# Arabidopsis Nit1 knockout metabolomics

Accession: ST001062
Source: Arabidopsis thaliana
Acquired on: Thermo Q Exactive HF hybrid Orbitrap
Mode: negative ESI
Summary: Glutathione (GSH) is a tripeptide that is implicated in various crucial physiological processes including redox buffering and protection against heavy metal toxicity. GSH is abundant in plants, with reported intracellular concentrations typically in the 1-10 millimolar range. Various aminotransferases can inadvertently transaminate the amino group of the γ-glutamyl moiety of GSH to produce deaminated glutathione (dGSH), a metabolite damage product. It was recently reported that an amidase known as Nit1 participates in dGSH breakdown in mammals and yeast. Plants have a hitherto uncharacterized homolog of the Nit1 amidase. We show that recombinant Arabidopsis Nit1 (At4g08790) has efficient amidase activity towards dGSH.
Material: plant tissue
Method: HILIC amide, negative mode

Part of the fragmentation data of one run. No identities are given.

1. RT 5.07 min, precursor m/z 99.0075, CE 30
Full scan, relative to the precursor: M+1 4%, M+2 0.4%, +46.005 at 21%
53.0021 | 2; 68.9972 | 2; 71.0125 | 100; 99.0076 | 10

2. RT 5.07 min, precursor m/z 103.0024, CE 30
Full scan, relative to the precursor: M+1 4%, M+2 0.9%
59.0125 | 100; 103.0021 | 5

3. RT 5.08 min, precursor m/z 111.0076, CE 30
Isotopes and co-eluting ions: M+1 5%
55.0176 | 23; 83.0126 | 100; 111.0075 | 17

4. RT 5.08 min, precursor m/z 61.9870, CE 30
61.9870 | 100

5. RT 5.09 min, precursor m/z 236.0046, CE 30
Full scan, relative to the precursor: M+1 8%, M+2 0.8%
61.9870 | 100; 142.9977 | 10; 212.6411 | 2

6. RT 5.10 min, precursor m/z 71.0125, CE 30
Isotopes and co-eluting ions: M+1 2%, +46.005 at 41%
53.0020 | 10; 68.9968 | 4; 71.0126 | 100

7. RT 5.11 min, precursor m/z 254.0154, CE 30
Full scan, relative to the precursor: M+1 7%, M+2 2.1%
61.9870 | 100

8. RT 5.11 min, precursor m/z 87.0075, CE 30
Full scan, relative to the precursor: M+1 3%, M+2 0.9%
59.0124 | 3; 72.9916 | 3; 87.0075 | 100

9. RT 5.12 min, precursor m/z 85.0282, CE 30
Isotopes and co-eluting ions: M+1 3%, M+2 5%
51.1252 | 22; 55.0176 | 100; 57.0334 | 22; 63.4082 | 25; 75.1767 | 22

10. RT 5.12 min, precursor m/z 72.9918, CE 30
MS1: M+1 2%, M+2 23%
72.9919 | 100; 73.0282 | 7

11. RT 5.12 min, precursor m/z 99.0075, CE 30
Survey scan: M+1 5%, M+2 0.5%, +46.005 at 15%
53.0020 | 5; 71.0125 | 100; 99.0075 | 10

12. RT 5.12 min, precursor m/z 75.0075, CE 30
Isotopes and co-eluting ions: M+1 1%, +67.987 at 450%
51.2711 | 12; 75.0075 | 100

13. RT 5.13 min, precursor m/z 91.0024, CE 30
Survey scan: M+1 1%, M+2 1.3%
50.7663 | 79; 57.5695 | 100; 63.3176 | 88; 69.5138 | 82

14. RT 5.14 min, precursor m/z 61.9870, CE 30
61.9870 | 100

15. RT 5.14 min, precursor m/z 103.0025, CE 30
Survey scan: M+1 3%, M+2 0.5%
59.0125 | 100; 103.0024 | 6

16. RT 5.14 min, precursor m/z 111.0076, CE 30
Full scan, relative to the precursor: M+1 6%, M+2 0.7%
55.0176 | 26; 83.0126 | 100; 111.0076 | 17

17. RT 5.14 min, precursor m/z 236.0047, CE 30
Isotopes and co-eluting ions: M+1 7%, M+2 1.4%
61.9870 | 100; 142.9977 | 10

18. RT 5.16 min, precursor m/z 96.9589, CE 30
78.9578 | 2; 79.9561 | 6; 96.9589 | 100

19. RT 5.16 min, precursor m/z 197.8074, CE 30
160.8412 | 37; 162.8383 | 100; 197.8074 | 97

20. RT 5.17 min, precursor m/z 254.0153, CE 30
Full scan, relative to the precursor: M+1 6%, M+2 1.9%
61.9870 | 100

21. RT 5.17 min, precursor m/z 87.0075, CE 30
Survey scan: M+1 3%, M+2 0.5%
56.1923 | 3; 57.1502 | 4; 59.0124 | 4; 59.7244 | 4; 63.1761 | 3; 65.9739 | 4; 72.2381 | 3; 80.1995 | 4; 87.0075 | 100

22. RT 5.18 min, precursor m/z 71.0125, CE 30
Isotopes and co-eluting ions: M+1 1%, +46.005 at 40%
53.0020 | 9; 68.9969 | 4; 71.0126 | 100

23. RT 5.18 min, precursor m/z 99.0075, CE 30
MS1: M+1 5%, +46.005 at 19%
53.0020 | 3; 71.0125 | 100; 99.0075 | 10

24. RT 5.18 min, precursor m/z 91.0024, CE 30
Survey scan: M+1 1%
68.0116 | 97; 76.8617 | 86; 80.5349 | 100

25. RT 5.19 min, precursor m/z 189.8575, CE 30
61.9871 | 16; 117.9142 | 3; 143.8643 | 100; 161.8749 | 47; 189.8574 | 12

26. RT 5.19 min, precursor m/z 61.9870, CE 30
61.9870 | 100

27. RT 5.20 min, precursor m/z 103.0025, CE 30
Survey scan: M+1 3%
59.0125 | 100; 103.0026 | 7

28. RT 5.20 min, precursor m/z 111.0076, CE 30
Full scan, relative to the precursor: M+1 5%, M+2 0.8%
55.0176 | 25; 83.0126 | 100; 111.0078 | 18

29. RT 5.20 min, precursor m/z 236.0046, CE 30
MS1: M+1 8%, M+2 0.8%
61.9870 | 100; 142.9976 | 11

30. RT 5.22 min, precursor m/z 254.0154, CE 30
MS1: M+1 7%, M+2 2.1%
61.9870 | 100

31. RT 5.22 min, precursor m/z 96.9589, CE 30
78.9577 | 3; 79.9560 | 5; 96.9589 | 100

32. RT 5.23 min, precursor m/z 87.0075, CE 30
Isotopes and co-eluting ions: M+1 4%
59.0128 | 4; 75.9332 | 3; 87.0075 | 100

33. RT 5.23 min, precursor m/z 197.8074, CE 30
160.8415 | 27; 162.8383 | 74; 197.8075 | 100

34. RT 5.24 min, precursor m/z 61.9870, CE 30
61.9870 | 100

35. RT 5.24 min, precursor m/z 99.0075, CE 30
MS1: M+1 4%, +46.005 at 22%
53.0020 | 4; 71.0126 | 100; 99.0076 | 9

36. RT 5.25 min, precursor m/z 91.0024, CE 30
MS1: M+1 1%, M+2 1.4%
51.1808 | 100; 85.0158 | 95

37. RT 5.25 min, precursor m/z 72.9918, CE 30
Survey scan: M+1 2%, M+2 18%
57.5549 | 4; 65.0604 | 4; 65.5566 | 3; 72.9918 | 100

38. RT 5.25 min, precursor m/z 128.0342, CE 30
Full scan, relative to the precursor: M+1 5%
82.0286 | 1; 128.0343 | 100

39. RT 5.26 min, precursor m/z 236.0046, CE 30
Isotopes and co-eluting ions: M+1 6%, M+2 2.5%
61.9870 | 100; 142.9976 | 10

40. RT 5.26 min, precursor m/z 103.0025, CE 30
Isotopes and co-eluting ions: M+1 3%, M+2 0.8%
59.0125 | 100; 103.0026 | 7

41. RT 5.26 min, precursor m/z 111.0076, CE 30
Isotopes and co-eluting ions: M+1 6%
55.0176 | 25; 83.0126 | 100; 111.0079 | 16

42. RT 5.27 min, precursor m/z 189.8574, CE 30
61.9870 | 16; 143.8642 | 100; 161.8748 | 48; 189.8574 | 15

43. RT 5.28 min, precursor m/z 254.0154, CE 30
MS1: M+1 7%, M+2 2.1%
61.9870 | 100

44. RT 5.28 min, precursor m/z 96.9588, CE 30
78.9579 | 1; 79.9561 | 5; 96.9589 | 100

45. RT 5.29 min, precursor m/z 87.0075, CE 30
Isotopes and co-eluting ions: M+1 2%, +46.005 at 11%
50.0937 | 4; 59.0124 | 5; 87.0075 | 100

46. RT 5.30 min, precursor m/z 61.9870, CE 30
61.9870 | 100

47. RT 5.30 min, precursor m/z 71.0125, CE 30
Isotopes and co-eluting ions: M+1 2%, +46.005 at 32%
53.0019 | 10; 68.9968 | 4; 71.0125 | 100

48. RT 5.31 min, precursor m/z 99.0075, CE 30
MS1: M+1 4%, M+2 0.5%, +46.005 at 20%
53.0020 | 4; 71.0125 | 100; 99.0076 | 11

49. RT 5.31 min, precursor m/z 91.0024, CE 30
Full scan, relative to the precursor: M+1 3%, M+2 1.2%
60.3011 | 100; 69.9803 | 96; 73.8812 | 91

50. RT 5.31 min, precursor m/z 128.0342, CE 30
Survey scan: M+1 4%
57.0223 | 1; 71.0208 | 1; 82.0289 | 2; 102.1332 | 1; 128.0342 | 100

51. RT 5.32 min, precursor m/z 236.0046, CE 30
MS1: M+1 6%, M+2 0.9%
61.9870 | 100; 142.9976 | 10
